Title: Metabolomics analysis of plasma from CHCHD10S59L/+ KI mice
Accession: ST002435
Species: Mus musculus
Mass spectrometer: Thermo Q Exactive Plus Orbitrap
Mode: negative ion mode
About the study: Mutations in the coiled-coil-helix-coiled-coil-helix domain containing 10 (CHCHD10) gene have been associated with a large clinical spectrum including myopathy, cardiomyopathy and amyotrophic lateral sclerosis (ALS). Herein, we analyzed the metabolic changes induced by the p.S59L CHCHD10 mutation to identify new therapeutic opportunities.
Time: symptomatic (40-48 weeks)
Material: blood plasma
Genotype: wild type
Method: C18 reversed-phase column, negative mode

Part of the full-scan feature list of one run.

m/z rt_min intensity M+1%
173.081 8.90 9.6e7 9
195.063 8.90 1.5e7 8
111.080 8.90 3.6e6 -
359.125 8.91 4.7e6 21
263.052 8.92 2.0e6 11
172.097 8.92 4.2e6 -
206.082 8.95 4.4e6 12
326.123 8.98 1.3e6 15
184.097 8.98 1.7e6 -
258.135 8.99 1.2e7 13
202.108 9.00 1.8e6 11
226.108 9.01 5.9e6 12
157.086 9.02 3.6e6 9
220.955 9.03 3.6e6 4
121.028 9.03 7.5e6 8
189.016 9.03 3.9e6 -
250.988 9.03 1.6e6 -
210.113 9.05 2.6e6 13
129.055 9.08 2.9e7 6
187.007 9.08 1.0e7 7
197.043 9.09 3.5e6 -
171.066 9.11 2.2e6 8
204.066 9.19 7.2e6 12
236.093 9.20 1.3e6 15
254.140 9.22 1.5e6 15
241.108 9.35 5.3e6 13
417.120 9.37 1.3e6 22
240.124 9.37 2.9e6 13
246.992 9.38 1.5e6 9
217.108 9.39 1.8e6 11
197.093 9.41 1.6e6 9
189.113 9.43 3.0e6 9
200.129 9.46 1.5e7 10
268.117 9.46 1.4e6 11
254.140 9.46 2.4e6 15
210.150 9.46 1.6e6 11
261.135 9.50 2.8e6 12
137.023 9.50 2.6e6 9
238.072 9.55 1.5e6 12
385.235 9.56 3.1e6 22
189.113 9.56 3.0e6 9
243.124 9.58 1.8e6 -
230.997 9.59 3.9e7 9
151.039 9.60 2.5e6 9
271.050 9.69 2.5e6 -
371.219 9.69 1.6e6 -
231.124 9.69 1.8e6 11
125.096 9.70 9.1e6 -
187.097 9.70 2.8e8 10
224.129 9.70 2.4e7 12
413.149 9.70 1.6e6 16
209.079 9.70 3.8e7 9
397.185 9.70 7.8e6 20
419.167 9.70 4.6e6 20
454.239 9.70 2.2e6 28
441.149 9.70 2.0e6 17
277.067 9.72 4.1e6 13
187.007 9.77 7.7e6 7
145.086 9.78 2.0e6 9
153.018 9.80 7.4e6 8
171.102 9.81 1.7e7 10
239.090 9.81 1.7e6 10
212.129 9.83 2.0e6 12
222.080 9.85 1.9e6 8
243.124 9.86 4.0e6 14
268.156 9.86 3.1e6 13
341.209 9.86 2.6e6 19
252.070 9.86 1.6e6 10
359.125 9.88 3.1e6 20
99.925 9.88 1.3e6 -
387.251 9.90 8.4e6 22
240.124 9.91 6.1e7 13
134.060 9.91 1.8e6 9
377.222 9.91 1.6e6 19
178.050 9.91 1.3e6 -
473.197 9.91 1.9e6 29
308.112 9.92 6.2e6 13
228.160 9.95 2.1e6 16
255.114 9.96 1.7e6 17
212.129 9.96 2.8e6 13
185.081 9.96 1.5e6 11
272.151 9.97 8.5e6 13
282.133 10.06 4.0e6 13
214.145 10.06 3.9e7 12
259.119 10.06 2.7e6 13
178.050 10.07 1.8e6 -
134.060 10.07 1.7e6 -
159.102 10.09 4.3e6 9
227.090 10.09 1.3e6 12
360.240 10.17 1.8e6 19
269.140 10.21 3.0e6 17
171.102 10.25 1.5e6 -
345.195 10.29 3.1e6 20
441.170 10.29 1.8e6 27
309.219 10.29 1.6e6 17
226.145 10.29 5.5e7 13
355.224 10.29 3.0e7 19
182.154 10.29 1.7e7 10
294.133 10.29 7.3e6 15
313.120 10.29 1.7e6 21
201.113 10.29 4.1e7 11
223.095 10.29 7.4e6 11
362.120 10.29 1.3e6 15
291.083 10.31 1.3e6 -
371.256 10.33 1.8e6 20
173.118 10.33 1.6e6 10
269.140 10.35 2.9e6 -
333.008 10.35 2.0e6 17
293.112 10.38 5.8e7 12
226.122 10.38 3.0e6 -
355.083 10.38 1.3e6 12
225.124 10.38 4.4e8 12
429.087 10.38 9.7e6 17
609.214 10.38 2.9e6 28
423.070 10.38 2.6e6 16
248.961 10.38 2.0e6 -
362.103 10.38 1.8e6 -
541.226 10.39 4.9e7 25
721.353 10.39 3.2e7 36
473.239 10.39 5.7e6 25
531.197 10.39 1.7e6 34
361.100 10.40 1.4e7 -
256.156 10.43 1.9e6 19
200.129 10.45 1.4e6 11
187.133 10.46 3.5e6 10
339.229 10.51 3.1e6 20
271.119 10.54 1.6e6 14
228.160 10.55 1.1e7 13
99.925 10.58 2.3e6 -
369.240 10.60 3.4e8 21
359.211 10.60 2.3e7 18
323.234 10.60 1.5e7 18
130.943 10.60 1.4e7 1
455.186 10.60 6.0e6 26
116.920 10.60 3.7e6 11
437.227 10.60 3.0e6 19
283.155 10.60 1.9e6 20
131.943 10.60 1.6e6 8
682.319 10.60 1.5e6 31
589.390 10.60 1.4e6 35
614.332 10.60 8.3e6 30
386.230 10.60 2.8e6 24
113.925 10.61 1.7e6 -
144.922 10.64 1.5e6 -
287.150 10.68 2.7e6 14
125.096 10.71 2.9e6 9
169.086 10.71 1.3e7 10
237.074 10.71 2.9e6 -
157.086 10.71 1.4e6 9
374.255 10.72 6.8e6 20
143.070 10.72 3.4e6 8
372.240 10.72 1.8e6 21
168.989 10.72 1.8e7 4
212.979 10.72 8.3e6 4
173.118 10.74 1.3e6 12
283.155 10.75 1.4e6 15
237.111 10.76 9.4e6 12
215.129 10.77 5.0e7 12
305.099 10.77 2.1e6 13
310.203 10.78 1.6e6 18
362.173 10.79 1.4e6 18
321.044 10.83 6.7e6 -
199.134 10.87 2.2e6 12
383.256 10.92 5.0e6 21
227.129 10.92 3.2e6 13
156.138 10.94 9.7e6 10
311.123 10.94 4.4e6 12
243.135 10.94 1.8e6 15
391.213 10.94 1.4e6 25
297.171 10.94 1.4e6 20
199.145 10.95 2.7e7 10
509.260 10.95 3.5e6 27
343.061 10.95 1.8e6 16
242.176 10.95 1.0e8 14
310.164 10.95 9.3e6 14
109.985 10.95 3.8e6 3
379.110 10.95 1.7e6 17
265.148 10.96 7.4e6 -
378.152 10.96 1.9e6 20
201.022 10.99 1.1e7 9
272.187 11.04 1.7e6 16
304.213 11.04 1.5e6 -
301.166 11.04 2.4e6 18
229.144 11.04 1.6e6 18
324.218 11.05 5.8e6 19
323.187 11.06 1.8e6 17
229.144 11.15 1.5e7 13
251.127 11.15 3.0e6 15
214.145 11.16 1.3e6 14
327.218 11.17 3.0e6 -
397.221 11.17 2.9e6 21
301.166 11.17 2.4e6 16
329.234 11.18 1.9e7 20
187.133 11.21 3.5e6 11
397.271 11.22 7.6e6 22
420.251 11.25 6.7e6 24
374.245 11.25 2.4e6 22
506.197 11.25 1.6e6 31
311.187 11.25 1.4e6 19
215.165 11.29 3.9e6 13
256.192 11.30 1.3e6 15
239.129 11.32 4.5e6 14
315.182 11.36 1.3e7 18
337.164 11.36 3.1e6 17
325.202 11.36 1.3e6 -
361.164 11.37 4.4e6 17
236.105 11.37 2.8e6 12
221.154 11.37 1.5e6 14
293.176 11.38 2.9e7 18
429.151 11.38 1.3e6 18
411.287 11.42 2.2e6 26
596.321 11.44 9.9e6 29
224.165 11.44 1.8e6 13
664.309 11.44 1.5e6 34
594.306 11.45 7.9e6 33
662.293 11.45 1.3e6 30
194.082 11.47 5.5e6 9
243.160 11.49 1.8e7 13
265.143 11.49 3.5e6 15
411.287 11.50 2.6e6 24
325.203 11.51 2.2e6 21
116.920 11.56 3.2e6 -
399.203 11.57 1.4e6 -
416.375 11.57 1.3e6 30
356.245 11.60 4.0e6 20
270.208 11.61 4.4e6 14
213.149 11.63 2.5e6 13
475.268 11.63 2.3e6 27
407.281 11.63 2.0e6 30
453.286 11.63 9.6e6 28
329.197 11.64 1.9e6 21
451.271 11.65 5.3e6 29
425.303 11.65 7.3e6 22
327.218 11.65 3.9e6 20
311.223 11.66 2.8e6 18
343.249 11.70 3.4e6 18
353.234 11.70 2.0e6 20
257.049 11.72 4.4e6 9
431.184 11.75 2.1e7 22
511.249 11.75 1.6e6 37
421.156 11.75 1.3e6 24
425.303 11.75 9.6e6 24
329.197 11.75 1.7e6 18
343.213 11.78 2.0e6 22
257.176 11.78 5.8e6 16
279.158 11.78 1.4e6 15
387.287 11.80 4.7e6 22
360.276 11.81 1.3e6 24
358.260 11.86 2.4e6 -
437.291 11.86 1.4e6 33
309.208 11.88 7.3e6 21
578.311 11.89 4.9e6 -
287.223 11.89 3.2e6 19
579.314 11.90 1.4e6 -
343.213 11.91 8.2e6 18
243.197 11.91 3.5e6 14
365.195 11.91 1.9e6 19
580.326 11.93 5.5e6 30
215.165 11.95 3.0e6 14
360.276 11.95 2.8e6 22
358.260 11.96 3.0e6 22
233.155 11.99 1.7e6 15
447.198 11.99 1.6e6 22
311.223 12.00 3.4e7 19
379.211 12.00 5.5e6 21
239.165 12.00 5.1e6 15
309.208 12.01 3.7e7 18
377.195 12.01 5.2e6 19
287.223 12.01 3.8e6 19
357.229 12.01 2.3e6 21
445.183 12.01 1.6e6 21
283.192 12.06 1.3e6 19
313.239 12.07 2.2e6 -
271.192 12.08 4.2e6 16
279.197 12.08 1.5e6 16
277.145 12.13 1.6e6 18
407.281 12.15 9.7e6 26
453.286 12.15 5.8e6 28
475.268 12.15 3.5e6 26
310.239 12.16 1.5e6 21
315.254 12.18 2.9e6 22
267.197 12.19 1.9e6 19
309.208 12.20 6.1e6 20
116.920 12.21 3.1e6 -
269.213 12.21 1.6e6 16
417.229 12.24 9.3e6 27
485.216 12.24 1.5e6 28
241.181 12.25 1.3e6 14
342.265 12.25 1.7e6 24
313.239 12.28 1.4e6 19
297.153 12.28 1.3e6 -
293.213 12.29 1.7e6 17
291.197 12.30 1.4e6 18
335.223 12.30 2.0e6 22
373.166 12.36 1.4e6 24
241.181 12.37 5.3e6 16
315.254 12.37 2.9e6 18
342.265 12.38 1.6e6 -
285.208 12.40 4.2e6 17
269.213 12.40 1.7e6 17
310.239 12.42 1.6e6 22
317.212 12.44 5.7e6 24
271.228 12.50 3.5e6 17
310.178 12.50 2.1e6 -
415.318 12.50 2.0e6 24
371.244 12.50 3.6e6 21
377.162 12.50 1.5e6 -
514.285 12.55 1.6e7 27
582.273 12.55 2.3e6 32
295.228 12.57 2.6e7 18
309.175 12.57 1.3e7 -
363.216 12.57 4.1e6 21
431.203 12.57 1.6e6 22
361.200 12.63 1.9e6 24
293.213 12.64 1.7e7 19
529.281 12.64 1.9e6 31
236.096 12.64 2.6e6 -
387.182 12.67 1.9e6 26
271.228 12.68 2.2e6 17
243.197 12.68 1.9e6 18
311.223 12.69 4.2e6 19
512.269 12.69 2.1e6 30
310.931 12.73 1.7e6 -
299.223 12.74 1.5e6 18
343.228 12.76 7.3e6 25
319.228 12.77 5.0e7 22
387.216 12.77 8.3e6 23
455.203 12.77 2.6e6 25
391.286 12.81 9.4e6 27
437.291 12.81 3.3e6 29
459.274 12.81 2.6e6 25
512.300 12.81 1.9e6 -
297.244 12.87 9.1e6 19
365.231 12.87 1.5e6 22
295.228 12.90 1.3e7 19
363.216 12.90 1.5e6 23
264.128 12.91 3.0e6 -
321.244 12.94 1.6e6 25
586.316 12.95 4.6e6 32
248.961 12.95 3.3e6 6
174.955 12.98 1.2e7 -
242.944 12.98 3.0e6 -
562.316 12.98 2.1e6 30
316.948 12.98 2.7e6 -
180.972 12.98 2.0e6 -
384.936 13.01 1.3e6 -
378.919 13.03 1.6e6 -
117.918 13.03 1.3e6 -
353.201 13.05 7.5e6 17
538.315 13.05 1.3e7 28
606.303 13.05 2.3e6 28
144.922 13.05 2.0e6 -
257.212 13.06 1.3e6 14
117.918 13.07 1.3e6 -
313.239 13.09 2.4e6 22
564.331 13.15 1.7e7 29
399.276 13.15 1.4e6 26
632.319 13.16 2.6e6 31
269.213 13.17 1.3e6 19
299.259 13.18 1.8e6 21
116.920 13.20 5.1e6 -
526.316 13.23 1.3e6 -
545.276 13.23 2.9e6 34
397.227 13.26 2.7e6 24
117.918 13.26 1.3e6 -
680.319 13.28 1.8e6 35
612.331 13.28 1.5e7 -
656.319 13.30 2.0e6 32
613.335 13.30 5.0e6 23
588.331 13.31 2.3e7 32
504.310 13.32 1.8e6 30
68.994 13.33 1.9e6 -
529.281 13.33 8.1e6 35
564.331 13.34 1.1e8 30
632.319 13.34 9.3e6 29
700.307 13.34 2.2e6 -
487.292 13.36 4.6e6 26
511.292 13.36 1.8e6 35
535.292 13.36 1.7e6 30
297.244 13.37 1.5e6 20
540.331 13.38 2.1e7 26
89.023 13.39 1.3e6 -
463.292 13.42 2.6e6 27
271.228 13.44 4.4e6 16
316.948 13.52 1.6e6 -
117.918 13.54 1.4e6 -
530.303 13.57 1.5e6 -
480.310 13.58 3.0e6 -
543.340 13.58 1.3e6 14
540.331 13.60 1.6e8 28
463.292 13.60 5.1e6 23
608.319 13.63 1.1e7 29
489.308 13.64 2.7e6 23
529.282 13.65 3.4e6 31
590.347 13.66 6.8e6 32
676.307 13.69 2.8e6 31
471.381 13.69 1.9e6 28
297.244 13.70 1.3e6 -
295.189 13.71 1.4e6 17
327.127 13.72 1.6e6 16
